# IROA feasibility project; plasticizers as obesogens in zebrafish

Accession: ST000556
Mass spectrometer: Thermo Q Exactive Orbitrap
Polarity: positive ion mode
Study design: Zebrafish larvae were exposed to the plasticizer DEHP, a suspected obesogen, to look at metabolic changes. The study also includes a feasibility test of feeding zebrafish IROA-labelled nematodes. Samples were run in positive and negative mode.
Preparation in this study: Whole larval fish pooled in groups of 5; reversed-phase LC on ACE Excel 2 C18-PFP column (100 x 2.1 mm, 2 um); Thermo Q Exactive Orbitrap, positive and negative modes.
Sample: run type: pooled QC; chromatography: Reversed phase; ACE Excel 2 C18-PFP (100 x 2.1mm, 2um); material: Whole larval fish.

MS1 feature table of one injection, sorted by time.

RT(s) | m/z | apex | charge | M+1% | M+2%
443 | 254.135 | 6.2e5 | 1 | 12 | -
443 | 192.138 | 4.1e5 | 1 | 14 | -
444 | 152.070 | 1.6e5 | 1 | 8 | -
444 | 126.055 | 2.3e5 | 1 | 7 | -
444 | 236.127 | 1.4e5 | 1 | 18 | -
444 | 89.507 | 1.9e5 | - | - | -
445 | 196.060 | 6.8e5 | 1 | 9 | -
445 | 121.028 | 2.6e5 | 1 | 8 | -
445 | 253.164 | 2.3e5 | 1 | 15 | -
445 | 275.146 | 2.0e5 | 1 | 13 | -
446 | 194.118 | 2.0e5 | - | - | -
447 | 113.096 | 1.4e6 | 1 | 7 | -
447 | 197.128 | 3.9e5 | 1 | 11 | -
447 | 239.088 | 4.0e5 | 1 | 11 | -
447 | 148.544 | 3.5e5 | - | - | -
447 | 217.107 | 3.0e5 | 1 | 12 | -
447 | 314.179 | 1.9e5 | 1 | 16 | -
447 | 157.549 | 1.7e5 | - | - | -
447 | 234.133 | 1.7e5 | 1 | 12 | -
447 | 319.136 | 1.5e5 | - | - | -
447 | 154.122 | 1.5e5 | - | - | -
447 | 141.091 | 5.5e5 | 1 | 8 | -
447 | 181.084 | 5.1e5 | 1 | 8 | -
447 | 176.128 | 2.1e5 | - | - | -
447 | 159.102 | 5.4e5 | 1 | 9 | -
448 | 181.060 | 4.2e5 | 1 | 9 | -
448 | 191.128 | 1.7e5 | 1 | 8 | -
448 | 155.106 | 1.5e5 | - | - | -
448 | 137.096 | 1.4e5 | - | - | -
448 | 202.086 | 2.1e5 | - | - | -
448 | 152.070 | 5.4e5 | 1 | 8 | -
448 | 144.541 | 1.3e6 | 1 | 1 | 2
448 | 115.039 | 5.9e5 | 1 | 5 | -
448 | 140.528 | 5.9e5 | - | - | -
448 | 135.536 | 5.6e5 | - | - | -
448 | 156.049 | 5.6e5 | 2 | 13 | -
448 | 152.036 | 3.8e5 | 2 | 14 | -
448 | 133.033 | 1.4e5 | - | - | -
448 | 145.043 | 1.4e5 | - | - | -
449 | 254.136 | 2.6e5 | 1 | 12 | -
449 | 223.108 | 4.1e5 | 1 | 12 | -
449 | 148.112 | 2.0e5 | - | - | -
449 | 165.139 | 1.9e5 | - | - | -
449 | 231.170 | 8.5e5 | 1 | 13 | -
450 | 211.082 | 1.6e5 | - | - | -
450 | 143.046 | 3.7e5 | - | - | -
450 | 276.181 | 2.9e5 | 1 | 13 | -
450 | 217.107 | 2.0e5 | 1 | 12 | -
450 | 239.088 | 9.2e5 | 1 | 10 | -
450 | 163.057 | 9.2e5 | 2 | 17 | -
450 | 154.052 | 5.8e5 | 2 | 17 | -
450 | 224.080 | 5.1e5 | 2 | 18 | -
450 | 160.133 | 4.3e5 | 1 | 9 | -
450 | 233.095 | 4.2e5 | - | - | -
450 | 131.036 | 2.6e5 | - | - | -
450 | 133.538 | 2.5e5 | - | - | -
450 | 140.041 | 2.5e5 | - | - | -
450 | 284.080 | 1.9e5 | 1 | 13 | -
450 | 134.555 | 1.8e5 | - | - | -
450 | 215.075 | 1.7e5 | 2 | 22 | -
450 | 105.070 | 1.7e5 | - | - | -
451 | 213.110 | 1.4e5 | - | - | -
451 | 125.060 | 1.8e5 | 1 | 10 | -
452 | 173.117 | 2.4e5 | 1 | 8 | -
452 | 191.127 | 2.1e5 | 1 | 10 | -
452 | 344.226 | 1.4e6 | 1 | 15 | 3
452 | 156.102 | 9.9e5 | 1 | 8 | -
452 | 349.183 | 4.8e5 | 1 | 16 | -
452 | 327.200 | 3.6e5 | 1 | 18 | -
452 | 178.083 | 2.4e5 | 1 | 9 | 10
452 | 179.581 | 1.6e5 | 2 | 16 | -
452 | 165.054 | 1.6e5 | 1 | 12 | -
452 | 267.133 | 1.5e5 | 1 | 16 | -
452 | 211.094 | 1.4e5 | - | - | -
452 | 245.135 | 3.0e5 | 1 | 10 | -
452 | 181.084 | 2.9e5 | 1 | 8 | 41
452 | 153.091 | 2.4e5 | 1 | 13 | -
452 | 168.073 | 1.9e5 | 2 | 16 | -
452 | 229.118 | 1.6e5 | - | - | -
453 | 171.065 | 2.2e5 | 1 | 9 | -
453 | 141.091 | 8.7e5 | 1 | 8 | -
453 | 159.102 | 3.8e5 | 1 | 10 | -
453 | 100.029 | 1.9e5 | - | - | -
453 | 176.128 | 1.7e5 | - | - | -
453 | 216.123 | 7.1e5 | 1 | 11 | -
453 | 167.070 | 3.7e5 | - | - | -
453 | 245.112 | 3.2e5 | 1 | 11 | -
453 | 155.106 | 1.5e5 | - | - | -
454 | 141.536 | 6.6e5 | - | - | -
454 | 153.044 | 6.4e5 | 2 | 15 | -
454 | 149.059 | 6.4e5 | 1 | 11 | -
454 | 203.091 | 5.2e5 | 1 | 9 | -
454 | 391.134 | 4.5e5 | 1 | 20 | 5
454 | 171.992 | 4.4e5 | - | - | -
454 | 121.065 | 3.0e5 | 1 | 8 | -
454 | 89.507 | 1.9e5 | - | - | -
454 | 214.107 | 1.7e5 | 1 | 12 | -
454 | 97.991 | 1.4e5 | - | - | -
455 | 244.663 | 3.4e5 | 2 | 24 | -
455 | 224.091 | 2.2e5 | 1 | 11 | -
